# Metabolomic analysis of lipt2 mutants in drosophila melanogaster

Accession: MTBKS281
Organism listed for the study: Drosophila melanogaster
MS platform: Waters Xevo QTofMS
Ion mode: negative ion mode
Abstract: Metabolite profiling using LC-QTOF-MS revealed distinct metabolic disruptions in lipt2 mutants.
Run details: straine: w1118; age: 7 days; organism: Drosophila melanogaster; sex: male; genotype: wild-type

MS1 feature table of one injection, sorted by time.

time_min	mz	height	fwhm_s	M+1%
2.66	176.935	8.4e2	4	-
2.66	292.923	3.5e2	4	-
2.66	78.959	2.2e2	8	-
2.66	428.856	9.2e1	3	-
2.66	488.876	6.6e1	4	-
2.66	624.808	3.8e1	3	-
2.67	330.879	1.2e2	6	-
2.67	191.023	4.2e1	3	-
2.68	132.946	1.9e2	8	-
2.68	134.894	1.5e2	11	15
2.68	232.902	1.3e2	6	-
2.69	226.996	3.1e2	6	7
2.69	173.007	7.2e1	13	-
2.69	134.945	5.9e1	9	-
2.69	99.008	3.9e1	6	-
2.70	170.901	5.1e1	7	-
2.70	116.929	4.3e1	14	-
2.71	208.984	4.3e1	7	-
2.74	70.947	8.5e1	10	-
2.74	72.944	6.5e1	10	-
2.75	200.097	5.3e1	8	-
2.81	142.978	4.7e1	8	-
2.84	183.016	5.3e2	4	-
2.84	228.994	4.9e1	10	-
2.85	167.021	5.9e2	4	-
2.90	195.050	7.9e1	6	-
2.92	259.021	7.3e2	5	-
2.92	557.011	4.8e1	5	-
2.92	357.000	4.7e1	5	-
2.97	127.000	3.8e1	23	-
2.98	217.003	5.2e1	24	-
3.05	175.024	5.8e1	6	-
3.05	112.987	4.7e1	8	-
3.07	173.005	4.6e1	6	-
3.08	99.008	7.9e1	7	-
3.11	142.974	6.7e1	25	-
3.12	156.990	2.2e2	36	7
3.18	217.000	4.5e1	9	-
3.24	289.033	1.4e2	3	-
3.27	259.021	3.5e2	9	6
3.31	431.036	5.7e1	5	-
3.32	268.983	5.3e1	5	-
3.33	171.004	4.7e3	5	4
3.33	343.019	1.8e3	4	7
3.33	78.959	2.8e2	5	-
3.33	171.234	2.8e2	4	-
3.33	515.032	2.7e2	4	10
3.33	380.974	1.2e2	6	-
3.33	552.987	8.9e1	5	-
3.33	725.001	5.7e1	4	-
3.33	270.933	4.1e1	4	-
3.35	134.894	1.3e2	9	14
3.35	365.020	6.5e1	3	-
3.35	253.006	3.8e1	6	-
3.38	244.939	5.9e1	9	-
3.38	217.043	5.6e1	7	-
3.40	217.000	4.1e1	11	-
3.46	72.944	9.0e1	12	-
3.46	200.097	5.8e1	13	-
3.47	70.947	8.8e1	15	-
3.50	193.033	2.1e2	4	-
3.51	103.003	6.2e1	5	-
3.58	89.023	1.3e3	5	4
3.58	187.040	1.9e2	3	-
3.58	217.007	8.3e1	24	-
3.59	186.044	5.1e1	6	-
3.68	267.073	2.2e2	10	-
3.69	179.052	9.0e1	5	-
3.71	179.055	6.7e1	6	-
3.82	134.892	4.1e1	5	-
3.84	217.002	6.9e1	20	-
3.92	229.010	4.9e1	7	-
4.01	174.098	3.7e2	6	-
4.02	164.070	1.0e2	6	-
4.05	134.894	6.5e1	35	14
4.06	126.999	4.2e1	5	-
4.16	108.902	4.2e1	36	-
4.21	128.033	1.4e2	4	8
4.24	70.946	6.5e1	43	-
4.34	72.944	5.3e1	34	-
4.41	132.946	4.1e1	14	-
4.47	217.003	8.4e1	62	-
4.86	87.008	3.2e2	7	5
5.00	158.990	3.9e1	71	-
5.05	100.933	4.3e1	45	-
5.06	130.944	4.6e1	46	-
5.17	147.064	1.5e3	6	9
5.17	183.040	3.8e1	5	-
5.20	134.892	4.7e1	31	-
5.22	217.002	6.9e1	22	-
5.34	323.028	2.1e2	5	10
5.40	302.066	2.1e2	8	12
5.40	326.108	2.0e2	4	21
5.40	266.089	1.1e2	6	18
5.41	134.045	6.3e1	6	-
5.43	134.894	5.0e1	26	-
5.63	217.003	6.1e1	7	-
5.68	127.003	5.4e1	7	-
5.77	203.080	5.1e1	6	-
5.83	273.001	3.8e1	6	-
